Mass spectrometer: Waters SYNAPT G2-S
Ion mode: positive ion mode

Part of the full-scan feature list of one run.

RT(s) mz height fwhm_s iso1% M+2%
815 761.587 4.4e3 66 - -
815 845.567 3.9e3 63 - -
815 948.780 3.4e3 66 - -
815 717.488 3.3e3 94 - -
815 149.023 2.5e3 42 - -
815 282.278 2.2e3 63 - -
815 785.512 2.1e3 106 - -
815 927.649 2.1e3 94 - -
815 911.655 2.0e3 106 - -
818 757.558 4.1e3 94 - -
818 645.444 3.7e3 48 - -
818 798.600 3.4e3 64 80 -
818 857.606 3.2e3 32 63 -
818 759.534 3.2e3 114 - -
818 817.539 2.6e3 18 - -
818 830.585 2.4e3 14 - -
818 393.296 2.3e3 14 - -
818 985.654 2.3e3 42 - -
818 742.537 2.1e3 63 - -
818 698.515 2.0e3 84 - -
818 1005.665 2.0e3 28 - -
818 413.264 1.8e3 28 - -
818 990.688 1.8e3 56 - -
818 954.671 1.7e3 54 - -
820 871.583 8.5e3 84 35 32
820 872.586 4.8e3 68 - -
820 973.669 2.9e3 18 - -
820 719.446 2.5e3 11 - -
820 899.575 2.5e3 28 - -
820 603.526 2.3e3 124 - -
820 293.210 2.2e3 105 - -
820 913.577 2.1e3 62 - -
820 782.570 2.1e3 106 - -
820 1013.683 1.9e3 73 - -
820 680.506 1.8e3 24 - -
820 868.599 1.8e3 98 - -
820 993.663 1.7e3 28 - -
820 665.464 1.6e3 40 - -
820 779.578 1.6e3 26 - -
820 997.690 1.6e3 30 - -
820 891.627 1.5e3 18 - -
822 855.590 6.1e3 64 54 -
822 819.529 4.0e3 42 - -
822 606.606 3.6e3 102 - -
822 703.471 3.2e3 50 - -
822 783.573 3.1e3 56 - -
822 793.570 2.9e3 22 - -
822 423.272 2.6e3 62 - -
822 949.784 2.5e3 52 - -
822 826.600 2.5e3 80 - -
822 661.419 2.2e3 50 - -
822 854.628 2.1e3 52 - -
822 811.604 2.1e3 54 - -
822 927.606 1.8e3 32 - -
822 732.508 1.8e3 75 - -
822 588.466 1.6e3 14 - -
822 788.606 1.6e3 20 - -
822 854.582 1.6e3 20 - -
822 649.441 1.6e3 60 - -
825 831.552 6.2e3 104 - -
825 813.542 4.1e3 111 - -
825 861.582 3.2e3 38 - -
825 816.699 3.1e3 104 - -
825 839.559 2.8e3 94 - -
825 807.582 2.6e3 50 - -
825 837.580 2.2e3 54 - -
825 694.557 1.8e3 80 - -
825 978.723 1.8e3 50 - -
825 776.528 1.7e3 28 - -
825 798.557 1.7e3 40 - -
825 580.535 1.6e3 42 - -
827 819.590 1.0e4 60 - -
827 815.600 4.5e3 101 54 -
827 531.404 3.4e3 112 42 -
827 689.495 3.4e3 104 - -
827 673.508 3.2e3 20 - -
827 871.552 2.7e3 46 - -
827 747.522 2.6e3 32 - -
827 872.566 2.4e3 30 - -
827 771.574 2.4e3 92 - -
827 897.591 2.0e3 32 - -
827 788.570 1.9e3 98 - -
827 864.690 1.9e3 76 - -
827 601.443 1.8e3 92 - -
827 747.571 1.7e3 42 - -
827 734.524 1.6e3 46 - -
827 993.697 1.6e3 34 - -
827 425.360 1.6e3 28 - -
830 593.415 6.4e3 40 40 -
830 791.561 4.5e3 96 - -
830 799.566 3.6e3 99 - -
830 843.551 3.4e3 36 - -
830 953.664 3.1e3 78 - -
830 821.595 3.0e3 94 - -
830 505.386 3.0e3 130 - -
830 832.537 2.9e3 55 - -
830 795.573 2.5e3 108 - -
830 913.669 2.5e3 54 - -
830 885.555 2.4e3 37 - -
830 758.561 2.2e3 98 - -
830 820.552 2.2e3 86 - -
830 612.605 2.1e3 101 - -
830 505.350 2.1e3 68 - -
830 785.588 2.0e3 30 - -
830 810.564 1.9e3 16 - -
830 768.553 1.8e3 74 - -
830 865.582 1.8e3 14 - -
832 857.566 4.7e3 106 - -
832 813.583 4.2e3 74 - -
832 607.488 4.0e3 103 - -
832 797.589 3.8e3 75 - -
832 507.402 3.7e3 106 - -
832 577.514 3.5e3 118 - -
832 579.531 3.4e3 102 - -
832 977.717 3.3e3 96 - -
832 609.388 2.9e3 38 - -
832 827.601 2.9e3 118 82 -
832 769.557 2.8e3 88 72 -
832 789.582 2.7e3 73 - -
832 444.381 2.6e3 123 - -
832 901.596 2.6e3 72 - -
832 970.660 2.5e3 90 - -
832 823.605 2.3e3 46 - -
832 763.530 2.0e3 28 - -
832 884.590 1.9e3 62 - -
832 852.639 1.8e3 20 - -
832 869.607 1.7e3 23 - -
832 627.460 1.6e3 38 - -
832 727.512 1.5e3 16 - -
832 871.535 1.5e3 26 - -
832 850.626 1.5e3 16 - -
834 383.329 1.4e5 71 25 -
834 604.600 3.5e4 102 39 -
834 630.615 3.4e4 118 47 -
834 591.495 1.4e4 88 - -
834 589.480 7.1e3 106 39 -
834 550.626 5.0e3 30 45 -
834 369.349 4.4e3 92 - -
834 771.536 4.0e3 97 50 -
834 673.499 4.0e3 109 41 -
834 593.505 3.6e3 40 - -
834 809.590 3.2e3 103 - -
834 749.535 3.1e3 40 - -
834 1011.667 2.8e3 36 - -
834 825.583 2.6e3 117 - -
834 881.607 2.5e3 26 - -
834 784.582 2.3e3 112 - -
834 839.599 2.2e3 46 - -
834 619.453 2.2e3 54 - -
834 778.591 2.2e3 18 - -
834 841.537 2.1e3 82 - -
834 909.640 2.0e3 86 - -
834 609.504 1.9e3 68 - -
834 995.679 1.9e3 58 - -
834 865.575 1.9e3 32 - -
834 1001.639 1.8e3 16 - -
834 945.663 1.6e3 34 - -
834 690.497 1.5e3 14 - -
836 617.510 5.4e3 90 41 -
836 831.533 5.0e3 38 - -
836 775.531 3.5e3 68 - -
836 675.514 3.2e3 116 - -
836 743.542 2.5e3 105 - -
836 805.527 2.5e3 46 - -
836 823.566 2.4e3 92 - -
836 983.633 2.3e3 96 - -
836 812.576 2.1e3 49 - -
836 824.618 2.0e3 70 - -
836 746.523 1.7e3 32 - -
839 815.696 5.7e3 141 - -
839 736.535 4.3e3 68 62 -
839 787.566 3.9e3 100 - -
839 885.599 3.3e3 106 - -
839 843.562 3.2e3 42 - -
839 616.497 2.9e3 116 - -
839 731.541 2.5e3 101 - -
839 726.542 2.4e3 68 - -
839 822.601 2.3e3 92 - -
839 774.554 2.3e3 105 - -
839 857.581 2.2e3 40 - -
839 929.665 2.1e3 80 - -
839 741.528 2.0e3 111 - -
839 761.513 2.0e3 40 - -
839 809.553 1.9e3 122 - -
839 811.606 1.8e3 18 - -
839 353.267 1.6e3 30 - -
839 739.551 1.6e3 12 - -
839 754.542 1.6e3 56 - -
841 816.565 4.4e3 88 - -
841 733.519 3.6e3 104 - -
841 789.535 3.5e3 23 - -
841 787.514 3.3e3 52 - -
841 717.526 2.4e3 91 - -
841 799.529 2.4e3 106 53 -
841 986.650 2.3e3 91 - -
841 747.487 2.3e3 16 - -
841 893.645 2.2e3 102 - -
841 762.552 2.1e3 49 - -
841 691.480 1.9e3 38 - -
841 800.572 1.8e3 128 - -
